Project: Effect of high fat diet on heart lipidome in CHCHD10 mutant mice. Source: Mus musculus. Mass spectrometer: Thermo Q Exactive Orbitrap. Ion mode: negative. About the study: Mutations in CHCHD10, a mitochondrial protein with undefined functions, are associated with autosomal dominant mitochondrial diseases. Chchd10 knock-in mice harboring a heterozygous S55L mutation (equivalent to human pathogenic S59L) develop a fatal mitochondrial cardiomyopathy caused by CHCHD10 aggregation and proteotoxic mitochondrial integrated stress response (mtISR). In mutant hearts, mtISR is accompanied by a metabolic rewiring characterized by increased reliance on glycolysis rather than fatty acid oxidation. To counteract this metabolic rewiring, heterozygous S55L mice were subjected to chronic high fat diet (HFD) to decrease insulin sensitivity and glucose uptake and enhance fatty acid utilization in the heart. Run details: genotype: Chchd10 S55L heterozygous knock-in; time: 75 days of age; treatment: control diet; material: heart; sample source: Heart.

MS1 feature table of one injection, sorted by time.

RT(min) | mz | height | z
17.38 | 1525.094 | 1.5e5 | -
17.40 | 763.971 | 6.4e4 | -
17.40 | 951.459 | 5.3e4 | -
17.42 | 1517.130 | 2.7e5 | 1
17.42 | 849.500 | 1.6e5 | -
17.42 | 1581.180 | 1.5e5 | -
17.42 | 829.498 | 1.3e5 | -
17.43 | 828.511 | 2.1e5 | -
17.43 | 737.585 | 1.8e5 | -
17.43 | 898.571 | 1.8e5 | -
17.43 | 814.594 | 1.6e5 | -
17.43 | 877.579 | 1.2e5 | -
17.43 | 900.498 | 1.0e5 | -
17.43 | 205.654 | 8.1e4 | -
17.43 | 734.510 | 7.9e4 | -
17.45 | 297.152 | 1.5e5 | -
17.45 | 886.865 | 1.3e5 | -
17.45 | 958.522 | 1.3e5 | 2
17.45 | 979.553 | 1.2e5 | -
17.45 | 690.005 | 1.1e5 | -
17.47 | 865.592 | 3.0e5 | -
17.47 | 221.894 | 2.5e5 | -
17.47 | 554.479 | 2.4e5 | -
17.47 | 1366.977 | 1.9e5 | -
17.47 | 750.541 | 1.9e5 | -
17.47 | 571.469 | 1.8e5 | -
17.47 | 799.550 | 1.6e5 | -
17.47 | 222.145 | 1.2e5 | -
17.47 | 953.508 | 1.2e5 | -
17.47 | 971.529 | 1.0e5 | -
17.47 | 699.497 | 8.2e4 | -
17.49 | 922.578 | 2.2e5 | 1
17.49 | 871.585 | 1.6e5 | -
17.49 | 1023.539 | 1.6e5 | -
17.49 | 972.540 | 1.4e5 | -
17.49 | 1594.142 | 1.2e5 | -
17.49 | 222.019 | 4.8e4 | -
17.51 | 878.553 | 3.7e5 | 1
17.51 | 800.540 | 1.8e5 | -
17.51 | 760.550 | 1.8e5 | -
17.51 | 1017.524 | 1.5e5 | -
17.51 | 793.544 | 1.5e5 | -
17.51 | 945.519 | 9.8e4 | -
17.51 | 815.599 | 9.2e4 | -
17.51 | 724.525 | 8.6e4 | -
17.51 | 1292.747 | 4.8e4 | -
17.53 | 964.552 | 1.1e5 | -
17.53 | 857.514 | 7.9e4 | -
17.55 | 844.560 | 1.0e5 | -
17.55 | 326.187 | 9.2e4 | -
17.55 | 848.581 | 8.4e4 | -
17.55 | 794.568 | 8.2e4 | -
17.57 | 801.567 | 5.4e5 | -
17.57 | 776.553 | 3.8e5 | 1
17.57 | 866.593 | 3.7e5 | 1
17.57 | 231.932 | 3.4e5 | -
17.57 | 1480.038 | 3.1e5 | 1
17.57 | 1275.798 | 2.9e5 | 1
17.57 | 799.485 | 2.8e5 | -
17.57 | 946.012 | 1.5e5 | 2
17.57 | 1525.102 | 1.4e5 | -
17.57 | 1510.084 | 1.4e5 | -
17.57 | 1503.041 | 9.8e4 | -
17.59 | 818.583 | 2.5e5 | -
17.59 | 1466.970 | 1.9e5 | -
17.59 | 850.483 | 1.6e5 | -
17.59 | 1452.001 | 1.4e5 | 1
17.61 | 1259.799 | 5.4e5 | 1
17.61 | 844.464 | 2.8e5 | -
17.61 | 812.486 | 1.8e5 | -
17.61 | 1472.068 | 1.7e5 | 1
17.61 | 778.505 | 1.6e5 | -
17.61 | 821.552 | 1.5e5 | -
17.61 | 698.513 | 1.4e5 | -
17.61 | 650.949 | 1.2e5 | -
17.61 | 379.268 | 1.0e5 | -
17.61 | 340.203 | 5.7e4 | -
17.63 | 798.470 | 2.2e5 | -
17.63 | 901.441 | 1.9e5 | -
17.63 | 1478.019 | 1.1e5 | -
17.65 | 1530.089 | 3.9e5 | 1
17.65 | 787.596 | 3.6e5 | 1
17.65 | 1485.013 | 2.9e5 | 1
17.65 | 1504.070 | 2.9e5 | 1
17.65 | 876.471 | 2.8e5 | -
17.65 | 1516.003 | 2.6e5 | 1
17.65 | 1552.058 | 2.3e5 | 1
17.65 | 736.551 | 2.2e5 | 1
17.65 | 747.051 | 1.9e5 | -
17.65 | 473.282 | 1.4e5 | -
17.66 | 830.478 | 2.2e5 | -
17.68 | 325.184 | 4.6e5 | -
17.68 | 747.460 | 4.2e5 | -
17.68 | 745.977 | 1.9e5 | -
17.68 | 747.035 | 1.1e5 | -
17.68 | 279.233 | 6.8e4 | -
17.68 | 633.885 | 6.5e4 | -
17.70 | 1584.063 | 3.5e5 | 1
17.70 | 1524.039 | 2.9e5 | 1
17.70 | 1506.056 | 2.7e5 | -
17.70 | 846.437 | 2.4e5 | -
17.70 | 933.447 | 2.3e5 | -
17.70 | 1266.984 | 1.8e5 | -
17.70 | 763.570 | 1.6e5 | -
17.70 | 934.603 | 1.5e5 | -
17.70 | 534.488 | 1.2e5 | -
17.70 | 1529.058 | 8.8e4 | -
17.70 | 635.881 | 7.4e4 | -
17.72 | 311.169 | 4.1e5 | -
17.72 | 570.466 | 3.1e5 | -
17.72 | 1578.073 | 2.4e5 | -
17.72 | 882.487 | 1.4e5 | -
17.74 | 858.527 | 3.4e5 | 1
17.74 | 1510.024 | 3.3e5 | 1
17.74 | 339.200 | 3.1e5 | -
17.74 | 825.500 | 1.7e5 | -
17.74 | 933.599 | 1.5e5 | -
17.74 | 1561.064 | 1.5e5 | -
17.74 | 927.607 | 1.2e5 | -
17.74 | 265.148 | 1.2e5 | -
17.74 | 894.443 | 1.1e5 | -
17.74 | 838.506 | 8.3e4 | -
17.74 | 602.891 | 7.0e4 | -
17.76 | 762.566 | 2.6e5 | -
17.76 | 740.579 | 2.2e5 | -
17.76 | 634.881 | 2.0e5 | -
17.76 | 870.481 | 1.8e5 | -
17.76 | 1542.030 | 1.7e5 | 1
17.76 | 1536.040 | 1.5e5 | 1
17.76 | 236.105 | 1.2e5 | -
17.78 | 1557.106 | 2.5e5 | -
17.78 | 803.520 | 2.4e5 | 1
17.78 | 831.488 | 2.4e5 | -
17.78 | 902.486 | 2.3e5 | -
17.78 | 1587.079 | 1.7e5 | -
17.78 | 815.590 | 1.7e5 | -
17.78 | 1554.072 | 1.6e5 | -
17.78 | 824.487 | 1.5e5 | -
17.78 | 880.569 | 1.5e5 | -
17.78 | 927.459 | 1.4e5 | -
17.78 | 294.179 | 5.2e4 | -
17.80 | 850.560 | 3.9e5 | -
17.80 | 857.505 | 2.9e5 | -
17.80 | 481.332 | 8.4e4 | -
17.82 | 856.492 | 1.5e5 | -
17.82 | 906.583 | 1.2e5 | -
17.82 | 908.504 | 1.2e5 | -
17.82 | 870.548 | 9.6e4 | -
17.84 | 1556.102 | 2.1e5 | -
17.84 | 848.582 | 1.3e5 | -
17.84 | 221.154 | 1.1e5 | -
17.84 | 1525.106 | 8.5e4 | -
17.86 | 1544.110 | 2.5e5 | 1
17.86 | 806.547 | 2.1e5 | 1
17.86 | 340.203 | 4.5e4 | -
17.88 | 884.565 | 4.6e5 | -
17.88 | 756.553 | 2.3e5 | 1
17.88 | 833.567 | 2.3e5 | -
17.88 | 1539.062 | 1.5e5 | -
17.89 | 1580.098 | 3.0e5 | 1
17.89 | 981.569 | 2.5e5 | 1
17.89 | 824.545 | 2.5e5 | 1
17.89 | 1548.098 | 1.9e5 | -
17.89 | 844.563 | 1.8e5 | -
17.89 | 1014.566 | 1.6e5 | 1
17.89 | 846.567 | 1.1e5 | -
17.91 | 864.613 | 4.5e5 | 1
17.91 | 1575.120 | 3.9e5 | -
17.91 | 779.565 | 2.7e5 | -
17.91 | 878.478 | 2.3e5 | -
17.91 | 962.553 | 2.2e5 | 1
17.91 | 794.570 | 1.4e5 | -
17.91 | 235.926 | 5.5e4 | -
17.93 | 878.521 | 4.2e5 | 1
17.93 | 877.902 | 1.4e5 | -
17.93 | 735.517 | 1.1e5 | -
17.95 | 219.651 | 2.7e5 | -
17.95 | 1165.988 | 2.5e5 | -
17.95 | 219.902 | 1.4e5 | -
17.95 | 879.270 | 1.1e5 | -
17.95 | 219.776 | 5.4e4 | -
17.95 | 204.649 | 4.9e4 | -
17.97 | 1008.549 | 2.5e5 | 1
17.97 | 798.545 | 2.4e5 | -
17.97 | 879.667 | 2.2e5 | -
17.97 | 930.560 | 1.2e5 | -
17.97 | 220.768 | 1.0e5 | -
17.99 | 1576.126 | 2.1e5 | -
17.99 | 221.894 | 1.8e5 | -
17.99 | 734.513 | 1.8e5 | -
17.99 | 636.277 | 1.4e5 | -
17.99 | 972.540 | 1.2e5 | -
18.01 | 1574.117 | 3.9e5 | -
18.01 | 1475.080 | 2.5e5 | 1
18.01 | 647.466 | 1.8e5 | -
18.01 | 1530.054 | 1.8e5 | 1
18.01 | 1507.059 | 1.8e5 | -
18.01 | 1549.100 | 1.7e5 | 1
18.01 | 872.566 | 1.1e5 | -
18.01 | 1512.041 | 1.1e5 | -
18.01 | 222.145 | 6.4e4 | -
18.01 | 309.171 | 4.3e4 | -
18.03 | 1543.147 | 5.4e5 | 1
18.03 | 1540.071 | 2.6e5 | 1
18.03 | 1556.072 | 2.2e5 | -
18.03 | 1460.092 | 1.8e5 | -
18.05 | 824.581 | 1.4e5 | -
18.05 | 1451.081 | 1.0e5 | -
18.05 | 827.521 | 8.7e4 | -
18.05 | 602.891 | 4.2e4 | -
18.07 | 379.268 | 1.3e5 | -
18.07 | 1420.112 | 1.1e5 | -
18.07 | 640.625 | 9.7e4 | -
18.07 | 849.498 | 8.8e4 | -
18.07 | 242.176 | 7.0e4 | -
18.09 | 842.533 | 3.1e5 | 1
18.09 | 1502.100 | 2.1e5 | -
18.09 | 1209.783 | 1.4e5 | -
18.09 | 1566.082 | 1.3e5 | -
18.09 | 853.536 | 1.2e5 | -
18.09 | 875.516 | 1.2e5 | -
18.09 | 233.154 | 1.2e5 | -
18.09 | 473.282 | 1.1e5 | -
18.09 | 1523.072 | 8.9e4 | -
18.09 | 920.499 | 7.8e4 | -
18.11 | 1556.106 | 3.4e5 | 1
18.11 | 1488.038 | 1.9e5 | -
18.11 | 790.599 | 1.1e5 | -
18.11 | 1566.964 | 1.0e5 | -
18.11 | 1295.820 | 8.9e4 | -
18.11 | 635.881 | 8.3e4 | -
18.11 | 871.581 | 8.1e4 | -
18.12 | 1514.055 | 4.0e5 | 1
18.12 | 702.509 | 3.8e5 | 1
18.12 | 699.497 | 2.2e5 | 1
18.12 | 904.569 | 1.5e5 | -
18.12 | 650.950 | 9.2e4 | -
18.12 | 294.179 | 7.5e4 | -
18.14 | 785.509 | 3.9e5 | -
18.14 | 1490.055 | 3.0e5 | 1
18.14 | 1433.071 | 2.9e5 | 1
18.14 | 807.491 | 2.8e5 | -
18.14 | 858.488 | 2.0e5 | 1
18.14 | 1464.040 | 1.9e5 | 1
18.14 | 852.472 | 1.8e5 | -
18.14 | 909.598 | 1.7e5 | 1
18.14 | 806.478 | 1.4e5 | -
18.14 | 1477.047 | 1.3e5 | -
18.14 | 249.978 | 1.2e5 | -
18.14 | 1496.045 | 1.2e5 | 1
18.14 | 1470.030 | 1.2e5 | -
18.14 | 907.627 | 8.2e4 | -
18.16 | 800.546 | 3.7e5 | 1
18.16 | 860.539 | 2.4e5 | -
18.16 | 1247.799 | 1.5e5 | -
18.16 | 771.535 | 1.4e5 | -
18.16 | 780.471 | 1.1e5 | -
18.16 | 1065.995 | 8.7e4 | -
18.18 | 862.598 | 4.4e5 | -
18.18 | 1237.779 | 3.2e5 | -
18.18 | 934.648 | 1.9e5 | -
18.18 | 1524.089 | 1.9e5 | 1
18.18 | 914.539 | 1.7e5 | -
18.18 | 1443.115 | 1.4e5 | -
18.18 | 1486.091 | 1.2e5 | -
18.18 | 1480.073 | 8.6e4 | -
18.18 | 850.597 | 8.6e4 | -
18.20 | 1498.066 | 4.2e5 | 1
18.20 | 1572.126 | 2.5e5 | 1
18.20 | 908.519 | 1.7e5 | -
18.22 | 867.594 | 2.0e5 | -
18.24 | 931.554 | 2.8e5 | -
18.26 | 594.535 | 4.6e5 | -
18.26 | 675.497 | 4.0e5 | 1
18.26 | 1598.134 | 3.2e5 | 1
18.26 | 1597.126 | 2.0e5 | -
18.26 | 798.552 | 1.6e5 | -
18.28 | 1253.053 | 5.0e5 | 1
18.28 | 1532.104 | 2.6e5 | 1
18.28 | 934.535 | 2.3e5 | -
18.28 | 888.535 | 1.8e5 | -
18.28 | 777.555 | 1.7e5 | -
18.28 | 824.578 | 1.5e5 | -
18.28 | 940.554 | 1.4e5 | -
18.30 | 1465.968 | 5.4e5 | -
18.30 | 1221.784 | 5.0e5 | 1
18.30 | 715.574 | 4.3e5 | 1
18.30 | 201.272 | 9.7e4 | -
18.32 | 1558.120 | 4.8e5 | 1
18.32 | 1335.114 | 3.9e5 | 1
18.32 | 201.397 | 2.4e5 | -
18.32 | 803.993 | 2.1e5 | -
18.32 | 945.655 | 9.0e4 | -
18.34 | 1534.118 | 4.2e5 | -
18.34 | 804.699 | 2.9e5 | -
18.34 | 823.572 | 2.7e5 | -
18.34 | 765.565 | 1.8e5 | -
18.35 | 701.513 | 5.1e5 | -
18.35 | 1585.194 | 4.0e5 | 1
18.35 | 797.550 | 3.6e5 | -
18.35 | 853.946 | 2.7e5 | -
18.35 | 1466.972 | 2.0e5 | -
18.35 | 207.257 | 1.8e5 | -
18.37 | 568.493 | 4.5e5 | 1
18.37 | 213.901 | 2.8e5 | -
18.37 | 674.456 | 2.0e5 | -
18.37 | 573.526 | 1.7e5 | -
18.39 | 938.553 | 2.9e5 | -
18.39 | 855.254 | 2.8e5 | -
18.39 | 948.595 | 1.7e5 | -
18.41 | 984.549 | 2.8e5 | -
18.41 | 213.776 | 8.2e4 | -
18.43 | 1247.799 | 2.7e5 | 1
18.43 | 1131.729 | 2.5e5 | 1
18.43 | 771.571 | 2.3e5 | -
18.43 | 564.503 | 2.3e5 | -
18.43 | 897.598 | 2.3e5 | -
18.45 | 754.540 | 5.0e5 | 1
18.45 | 568.511 | 3.9e5 | -
18.45 | 205.410 | 1.3e5 | -
18.45 | 233.154 | 9.2e4 | -
18.47 | 850.560 | 5.0e5 | 1
18.47 | 827.629 | 3.7e5 | 1
18.47 | 902.591 | 3.3e5 | -
18.47 | 834.530 | 3.1e5 | 1
18.47 | 1561.137 | 3.1e5 | -
18.47 | 1149.723 | 2.9e5 | -
18.47 | 890.466 | 2.8e5 | -
18.47 | 634.882 | 2.2e5 | -
18.49 | 874.509 | 3.6e5 | -
18.49 | 920.497 | 3.4e5 | 1
18.49 | 966.423 | 2.7e5 | -
18.51 | 1559.088 | 5.2e5 | -
18.51 | 1547.153 | 4.4e5 | 1
18.51 | 875.516 | 3.5e5 | -
18.51 | 1525.103 | 2.4e5 | 1
18.51 | 1541.080 | 2.2e5 | -
18.53 | 814.597 | 3.6e5 | 1
18.53 | 769.549 | 3.2e5 | -
18.53 | 977.473 | 2.9e5 | -
18.53 | 1569.108 | 2.5e5 | -
18.53 | 766.506 | 2.5e5 | -
18.53 | 231.931 | 2.4e5 | -
18.53 | 473.282 | 2.0e5 | -
18.53 | 904.524 | 1.8e5 | -
18.53 | 926.512 | 1.3e5 | -
18.55 | 1516.073 | 4.8e5 | 1
18.55 | 1581.093 | 2.7e5 | -
18.55 | 888.516 | 2.0e5 | -
18.56 | 1563.149 | 2.0e5 | -
18.56 | 283.264 | 7.6e4 | -
18.58 | 1484.104 | 3.9e5 | 1
18.58 | 202.551 | 1.7e5 | -
18.60 | 1510.122 | 4.6e5 | 1
18.60 | 1575.143 | 4.3e5 | -
18.60 | 853.646 | 3.2e5 | -
18.62 | 862.594 | 4.6e5 | 1
18.62 | 829.939 | 2.6e5 | -
18.64 | 832.231 | 3.5e5 | -
18.66 | 960.553 | 5.3e5 | -
18.66 | 882.561 | 3.4e5 | -
18.66 | 207.776 | 3.3e5 | -
18.66 | 873.600 | 3.3e5 | -
18.66 | 208.152 | 1.3e5 | -
18.68 | 914.556 | 5.2e5 | 1
18.68 | 1574.139 | 4.4e5 | -
18.68 | 727.535 | 3.0e5 | -
18.68 | 1454.872 | 2.5e5 | 1
18.68 | 1565.148 | 2.0e5 | -
18.70 | 1592.175 | 2.7e5 | -
18.72 | 961.550 | 2.4e5 | -
18.74 | 920.601 | 2.0e5 | -
18.76 | 966.568 | 1.7e5 | -
18.76 | 1540.070 | 1.6e5 | -
18.76 | 829.575 | 1.0e5 | -
18.77 | 762.547 | 5.3e5 | 1
18.77 | 1499.068 | 2.6e5 | 1
18.77 | 1366.977 | 2.3e5 | -
18.77 | 1266.982 | 1.6e5 | -
18.77 | 913.586 | 1.3e5 | -
18.77 | 971.668 | 1.2e5 | -
18.79 | 807.586 | 1.6e5 | -
18.79 | 921.605 | 1.4e5 | -
18.79 | 565.510 | 1.2e5 | -
18.81 | 891.586 | 3.4e5 | -
18.81 | 1466.060 | 3.1e5 | 1
18.81 | 780.553 | 2.4e5 | -
18.81 | 842.530 | 1.7e5 | -
18.81 | 473.282 | 1.1e5 | -
18.81 | 643.526 | 9.0e4 | -
18.83 | 1434.055 | 4.6e5 | 1
18.83 | 801.567 | 4.3e5 | -
18.83 | 592.528 | 3.3e5 | -
18.83 | 1492.075 | 2.8e5 | 1
18.83 | 795.571 | 1.5e5 | -
18.83 | 1476.101 | 1.1e5 | -
18.83 | 312.172 | 1.0e5 | -
18.85 | 1542.091 | 5.4e5 | 1
18.85 | 885.550 | 1.6e5 | -
18.85 | 1184.725 | 1.6e5 | -
